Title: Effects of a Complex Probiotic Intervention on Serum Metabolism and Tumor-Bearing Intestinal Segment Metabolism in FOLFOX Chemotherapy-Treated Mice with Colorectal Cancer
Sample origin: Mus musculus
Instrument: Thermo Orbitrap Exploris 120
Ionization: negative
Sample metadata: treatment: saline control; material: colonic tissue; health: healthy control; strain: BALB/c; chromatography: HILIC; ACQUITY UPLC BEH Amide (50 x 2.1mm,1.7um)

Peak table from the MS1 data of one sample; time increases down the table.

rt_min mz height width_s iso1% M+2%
0.66 804.572 2.4e5 5 - -
0.66 503.263 2.4e5 5 - -
0.66 966.579 2.3e5 9 - -
0.66 151.039 2.3e5 3 - -
0.66 268.235 2.2e5 5 - -
0.66 587.502 2.2e5 4 - -
0.66 88.064 1.7e5 3 - -
0.67 542.258 2.0e6 6 20 -
0.67 716.520 1.9e6 7 42 16
0.67 159.102 9.5e5 5 - -
0.67 157.086 7.8e5 6 - -
0.67 953.548 4.6e5 6 - -
0.67 101.060 4.3e5 4 - -
0.67 922.565 4.2e5 9 - -
0.67 948.579 3.7e5 7 - -
0.67 131.993 3.0e5 14 - -
0.67 432.250 2.8e5 12 - -
0.67 407.206 2.5e5 8 - -
0.67 187.097 2.0e5 5 - -
0.68 227.066 1.3e6 5 - -
0.68 891.570 6.6e5 7 - -
0.68 119.036 6.5e5 3 - -
0.68 290.062 6.5e5 3 - -
0.68 287.087 5.5e5 3 - -
0.68 75.008 5.0e5 9 - -
0.68 954.535 4.5e5 8 - -
0.68 779.561 2.7e5 6 - -
0.68 607.471 2.4e5 4 - -
0.68 688.489 1.6e5 5 - -
0.69 525.232 1.1e6 7 29 -
0.69 518.274 9.3e5 9 36 -
0.69 958.565 8.0e5 9 46 -
0.69 543.241 7.8e5 7 45 -
0.69 714.505 7.4e5 8 54 -
0.69 470.274 6.6e5 7 - -
0.69 892.551 6.5e5 9 39 -
0.69 498.287 4.5e5 9 42 -
0.69 796.553 4.3e5 10 - -
0.69 929.549 3.9e5 7 - -
0.69 481.255 3.7e5 8 - -
0.69 949.612 3.5e5 6 - -
0.69 544.274 3.3e5 13 - -
0.69 411.274 3.0e5 3 - -
0.69 935.598 2.9e5 9 - -
0.69 479.277 2.4e5 11 - -
0.70 446.274 1.2e6 9 23 -
0.70 472.289 1.1e6 9 29 -
0.70 225.112 1.0e6 6 - -
0.70 821.563 8.3e5 8 53 -
0.70 397.258 7.1e5 9 32 -
0.70 477.246 7.0e5 15 - -
0.70 375.310 6.0e5 4 - -
0.70 187.133 5.5e5 9 - -
0.70 496.289 5.1e5 11 - -
0.70 457.279 4.9e5 14 - -
0.70 819.549 4.5e5 7 - -
0.70 460.253 4.1e5 6 - -
0.70 455.263 4.0e5 13 - -
0.70 907.570 3.6e5 7 - -
0.70 522.305 3.6e5 7 - -
0.70 239.016 3.2e5 7 - -
0.70 930.537 3.1e5 8 - -
0.70 429.247 3.0e5 13 - -
0.70 793.536 2.8e5 4 - -
0.70 239.128 2.8e5 6 - -
0.70 947.594 2.3e5 4 - -
0.70 690.506 1.7e5 3 - -
0.72 474.305 1.9e6 9 27 -
0.72 151.060 1.4e6 5 - -
0.72 428.085 9.8e5 13 - -
0.72 296.991 8.6e5 11 - -
0.72 820.562 6.0e5 7 - -
0.72 347.278 5.4e5 3 - -
0.72 297.065 3.9e5 5 - -
0.72 933.583 3.8e5 8 - -
0.72 846.578 3.7e5 5 - -
0.72 932.585 3.5e5 4 - -
0.72 304.102 3.5e5 5 - -
0.72 340.079 3.4e5 3 - -
0.72 112.003 3.4e5 28 - -
0.72 392.118 3.4e5 3 - -
0.72 847.580 3.2e5 9 - -
0.72 501.247 3.0e5 13 - -
0.72 294.046 2.3e5 4 - -
0.72 229.012 2.3e5 7 - -
0.72 931.569 2.0e5 5 - -
0.72 905.549 1.9e5 7 - -
0.72 520.289 1.6e5 4 - -
0.73 250.056 1.1e6 16 - -
0.73 475.289 6.7e5 17 - -
0.73 89.013 4.5e5 9 - -
0.73 511.301 4.4e5 9 - -
0.73 260.040 3.8e5 7 - -
0.73 447.258 3.6e5 16 - -
0.73 416.154 2.7e5 5 - -
0.73 255.245 2.7e5 14 - -
0.73 527.247 2.5e5 13 - -
0.73 357.263 2.5e5 3 - -
0.73 950.612 2.0e5 3 - -
0.73 701.313 1.9e5 3 - -
0.73 81.953 1.9e5 15 - -
0.73 484.217 1.9e5 5 - -
0.73 93.973 1.9e5 15 - -
0.73 986.596 1.6e5 3 - -
0.73 320.097 1.5e5 5 - -
0.74 382.080 1.6e6 10 26 -
0.74 205.028 1.2e6 13 - -
0.74 314.017 1.0e6 11 - -
0.74 130.014 9.7e5 20 - -
0.74 293.050 4.7e5 8 - -
0.74 329.028 4.1e5 5 - -
0.74 923.598 3.8e5 8 71 -
0.74 934.560 3.8e5 8 - -
0.74 279.079 3.5e5 7 - -
0.74 113.991 2.5e5 18 - -
0.74 866.539 2.3e5 12 82 -
0.74 417.138 2.2e5 3 - -
0.74 894.570 2.1e5 11 - -
0.74 380.045 1.8e5 6 - -
0.75 172.024 8.4e5 10 - -
0.75 433.217 7.8e5 4 - -
0.75 366.055 5.6e5 14 - -
0.75 906.575 4.9e5 9 - -
0.75 416.191 3.8e5 4 - -
0.75 908.545 3.7e5 7 48 -
0.75 478.250 2.2e5 12 - -
0.75 471.106 2.1e5 8 - -
0.75 280.066 2.1e5 17 - -
0.76 761.578 7.5e5 23 - -
0.76 249.062 6.9e5 5 - -
0.76 87.005 4.5e5 5 - -
0.76 97.004 4.5e5 34 - -
0.76 170.996 4.0e5 5 - -
0.76 251.040 2.2e5 13 - -
0.76 932.545 1.9e5 11 - -
0.76 137.010 1.7e5 23 - -
0.76 146.024 1.7e5 20 - -
0.76 91.055 1.6e5 5 - -
0.77 118.014 1.4e6 22 - -
0.77 162.040 5.7e5 13 - -
0.77 363.066 4.1e5 9 - -
0.77 936.582 3.5e5 11 - -
0.77 171.986 2.7e5 9 - -
0.77 895.569 1.8e5 5 - -
0.77 331.016 1.6e5 7 - -
0.77 523.289 1.5e5 4 - -
0.78 130.022 8.5e5 18 - -
0.78 316.005 5.8e5 13 - -
0.78 169.011 5.0e5 11 - -
0.78 283.005 3.1e5 10 - -
0.78 300.032 3.0e5 6 - -
0.78 112.012 2.8e5 18 - -
0.78 349.029 2.8e5 13 - -
0.78 485.201 1.6e5 15 - -
0.79 111.947 8.1e5 30 - -
0.79 346.040 4.2e5 11 - -
0.79 496.262 2.7e5 14 - -
0.79 197.006 2.6e5 7 - -
0.79 154.014 1.9e5 13 - -
0.79 206.031 1.8e5 15 - -
0.79 943.575 1.6e5 3 - -
0.79 401.208 1.5e5 17 - -
0.80 83.013 9.0e5 21 - -
0.80 395.242 2.6e5 23 - -
0.80 384.048 2.6e5 13 - -
0.80 316.997 2.4e5 11 - -
0.80 120.979 1.6e5 19 - -
0.81 128.035 3.8e5 22 - -
0.81 114.019 3.2e5 26 - -
0.81 312.002 2.5e5 13 - -
0.81 402.006 2.5e5 16 - -
0.81 209.006 2.3e5 11 - -
0.81 585.252 2.3e5 7 - -
0.81 177.990 1.8e5 28 - -
0.81 789.573 1.6e5 7 - -
0.83 393.226 1.1e6 6 22 -
0.83 143.071 6.2e5 3 - -
0.83 473.273 3.9e5 16 - -
0.83 875.574 3.2e5 16 - -
0.83 117.928 3.1e5 23 - -
0.83 384.980 3.0e5 15 - -
0.83 426.029 2.1e5 5 - -
0.83 327.997 2.1e5 12 - -
0.83 224.980 2.0e5 7 - -
0.83 255.218 1.9e5 17 - -
0.83 560.269 1.9e5 16 - -
0.83 95.025 1.9e5 17 - -
0.83 517.209 1.9e5 9 - -
0.83 187.959 1.7e5 7 - -
0.83 321.081 1.7e5 7 - -
0.83 339.038 1.5e5 16 - -
0.83 308.001 1.5e5 17 - -
0.84 85.029 1.9e6 21 - -
0.84 369.227 1.7e6 23 23 -
0.84 330.012 1.3e6 11 - -
0.84 145.014 1.2e6 21 - -
0.84 495.258 1.1e6 16 - -
0.84 198.028 6.1e5 6 - -
0.84 432.222 5.9e5 18 - -
0.84 561.252 4.3e5 13 - -
0.84 545.257 3.7e5 9 31 -
0.84 519.257 3.4e5 17 - -
0.84 456.222 2.6e5 20 - -
0.84 275.040 2.6e5 11 - -
0.84 308.985 2.1e5 15 - -
0.84 493.209 1.7e5 5 - -
0.84 288.928 1.7e5 18 - -
0.84 195.086 1.6e5 3 - -
0.84 304.028 1.6e5 13 - -
0.85 383.045 1.8e6 13 - -
0.85 290.944 1.2e6 13 14 -
0.85 393.028 7.5e5 5 - -
0.85 174.991 7.4e5 23 - -
0.85 171.102 6.6e5 5 - -
0.85 369.006 6.0e5 15 - -
0.85 331.053 3.2e5 9 - -
0.85 333.984 2.9e5 12 - -
0.85 307.029 2.8e5 5 - -
0.85 175.013 2.7e5 15 - -
0.85 410.055 2.3e5 5 - -
0.85 193.985 2.2e5 15 - -
0.85 305.012 2.1e5 12 - -
0.85 272.933 2.1e5 15 - -
0.85 135.980 1.8e5 19 - -
0.85 121.999 1.8e5 5 - -
0.85 366.985 1.7e5 7 - -
0.85 272.025 1.6e5 14 - -
0.85 337.039 1.6e5 4 - -
0.85 476.294 1.5e5 9 - -
0.86 282.008 1.0e6 5 - -
0.86 154.025 8.8e5 5 - -
0.86 389.057 8.4e5 5 - -
0.86 333.206 6.1e5 3 - -
0.86 417.051 5.6e5 4 - -
0.86 358.006 5.4e5 5 - -
0.86 297.982 5.0e5 5 - -
0.86 433.024 4.7e5 4 - -
0.86 409.002 3.4e5 5 - -
0.86 373.980 3.2e5 5 - -
0.86 502.140 2.7e5 5 - -
0.86 161.045 2.4e5 19 - -
0.86 333.010 2.4e5 9 - -
0.86 342.995 2.3e5 5 - -
0.86 381.263 2.2e5 3 - -
0.86 298.962 2.2e5 11 - -
0.86 899.597 1.7e5 5 - -
0.86 303.254 1.5e5 4 - -
0.86 90.027 1.5e5 19 - -
0.87 324.073 5.0e5 5 - -
0.87 386.032 3.6e5 16 - -
0.87 385.234 2.5e5 20 - -
0.87 381.061 2.1e5 6 - -
0.87 277.038 2.1e5 11 - -
0.87 253.991 1.8e5 15 - -
0.87 399.219 1.7e5 13 - -
0.87 138.970 1.6e5 22 - -
0.88 175.024 9.5e5 17 - -
0.88 183.015 8.8e5 19 - -
0.88 222.963 4.6e5 16 - -
0.88 84.009 4.2e5 17 - -
0.88 431.092 3.1e5 5 - -
0.88 72.993 2.9e5 31 - -
0.88 283.950 2.4e5 16 - -
0.88 210.975 1.8e5 15 - -
0.89 257.077 1.4e6 6 15 -
0.89 275.051 8.6e5 14 13 -
0.89 582.326 5.9e5 3 - -
0.89 320.072 5.7e5 5 - -
0.89 565.300 5.3e5 3 - -
0.89 583.307 4.1e5 3 - -
0.89 282.028 3.9e5 6 - -
0.89 487.272 2.6e5 3 - -
0.89 471.258 2.3e5 16 - -
0.89 241.045 1.9e5 23 - -
0.89 114.936 1.7e5 17 - -
0.90 276.035 1.8e6 12 - -
0.90 575.267 1.6e6 4 39 -
0.90 574.285 1.4e6 5 - -
0.90 376.305 1.1e6 2 - -
0.90 258.024 1.1e6 13 - -
0.90 557.258 1.0e6 5 33 -
0.90 446.238 9.1e5 4 20 -
0.90 83.025 4.6e5 21 - -
0.90 363.250 2.8e5 18 - -
0.90 86.024 2.5e5 26 - -
0.90 595.212 2.5e5 5 - -
0.90 309.082 1.6e5 4 - -
0.91 465.245 4.3e5 5 - -
0.91 579.240 4.3e5 4 - -
0.91 468.220 4.1e5 5 - -
0.91 481.219 2.8e5 4 - -
0.91 484.194 2.3e5 4 - -
0.91 353.209 2.1e5 13 - -
0.91 580.978 1.6e5 8 - -
0.91 281.088 1.5e5 6 - -
0.92 88.004 8.9e5 24 - -
0.92 117.055 8.8e5 9 - -
0.92 329.232 7.1e5 9 24 -
0.92 72.009 4.4e5 19 - -
0.92 675.296 3.4e5 16 - -
0.92 271.075 3.4e5 5 - -
0.92 238.937 2.6e5 16 - -
0.92 497.289 2.4e5 29 - -
0.92 288.011 2.3e5 15 - -
0.92 94.029 1.8e5 17 - -
0.92 145.050 1.6e5 7 - -
0.92 114.934 1.5e5 16 - -
0.94 255.011 4.8e5 17 - -
0.94 181.011 4.6e5 15 - -
0.94 196.985 2.9e5 15 - -
0.94 199.959 2.4e5 13 - -
0.94 248.034 1.8e5 16 - -
0.94 219.977 1.7e5 10 - -
0.94 479.230 1.6e5 5 - -
0.95 270.985 1.9e5 15 - -
0.95 451.009 1.7e5 12 - -
0.95 466.983 1.7e5 11 - -
0.96 183.986 2.3e5 15 - -
0.96 235.973 2.1e5 13 - -
0.96 194.990 1.7e5 14 - -
0.96 290.986 1.5e5 10 - -
0.97 254.031 9.3e5 5 - -
0.97 113.024 8.1e5 9 - -
0.97 265.067 6.0e5 5 - -
0.97 376.087 5.3e5 5 - -
0.97 381.240 2.2e5 20 - -
0.97 453.284 2.0e5 9 - -
0.97 159.965 1.8e5 11 - -
0.97 431.300 1.7e5 8 - -
0.97 203.022 1.7e5 15 - -
0.98 146.965 2.0e6 11 - -
0.98 262.092 4.9e5 5 - -
0.98 143.991 4.8e5 13 - -
0.98 207.952 4.6e5 15 - -
0.98 272.038 4.5e5 19 - -
0.98 159.029 3.6e5 11 - -
0.98 393.113 2.5e5 4 - -
0.98 275.012 1.9e5 15 - -
0.98 323.061 1.9e5 9 - -
0.98 118.041 1.8e5 11 - -
0.98 212.040 1.6e5 7 - -
0.99 156.990 1.8e6 14 - -
0.99 162.939 6.3e5 10 - -
0.99 144.030 2.9e5 23 - -
0.99 257.986 2.3e5 15 - -
0.99 172.957 1.5e5 11 - -
1.00 201.025 1.1e6 17 - -
1.00 131.034 6.1e5 10 - -
1.00 764.555 4.7e5 22 - -
1.00 413.056 4.2e5 12 - -
1.00 762.580 3.1e5 23 - -
1.00 433.315 2.7e5 10 - -
1.00 405.284 2.1e5 8 - -
1.00 201.996 1.9e5 12 - -
1.00 97.040 1.9e5 15 - -
1.01 217.002 1.0e6 14 - -
1.02 149.045 1.5e6 7 - -
1.04 209.066 6.6e5 5 - -
1.04 116.972 6.4e5 4 - -
1.04 223.926 2.3e5 16 - -
1.04 132.946 2.1e5 3 - -
1.04 118.969 2.1e5 3 - -
1.04 123.902 1.6e5 23 - -
1.05 119.946 1.9e6 4 - -
1.05 209.948 9.9e5 5 14 15
1.05 135.920 9.2e5 4 - -
1.05 238.048 8.9e5 5 - -
1.05 121.944 6.5e5 4 - -
1.05 154.036 3.8e5 19 - -
1.05 311.222 3.7e5 9 - -
1.05 240.045 3.0e5 5 - -
1.05 180.934 2.7e5 4 - -
1.05 765.557 2.7e5 23 - -
1.05 137.917 2.3e5 4 - -
1.05 134.047 1.5e5 9 - -
1.06 236.092 8.1e5 4 - -
1.06 226.984 5.4e5 3 - -
1.06 409.090 5.1e5 3 - -
1.06 182.929 4.2e5 5 - -
1.06 321.094 3.7e5 5 - -
1.06 168.033 3.4e5 5 - -
1.06 195.944 3.4e5 5 - -
1.06 244.022 2.9e5 4 - -
1.06 490.328 2.4e5 9 - -
1.06 171.888 2.2e5 3 - -
1.06 152.883 2.1e5 3 - -
1.06 153.868 2.1e5 38 - -
1.06 96.969 2.1e5 5 - -
1.06 150.886 2.0e5 3 - -
1.06 774.541 2.0e5 9 - -
1.06 885.548 1.9e5 5 - -
1.06 485.090 1.9e5 5 - -
1.06 795.493 1.7e5 3 - -
1.06 214.020 1.6e5 3 - -
1.06 182.949 1.6e5 3 - -
1.06 228.980 1.5e5 3 - -
1.07 737.534 1.6e6 6 43 41
1.07 427.260 8.7e5 7 25 36
1.07 768.532 6.5e5 6 50 34
1.07 464.313 6.3e5 5 21 -
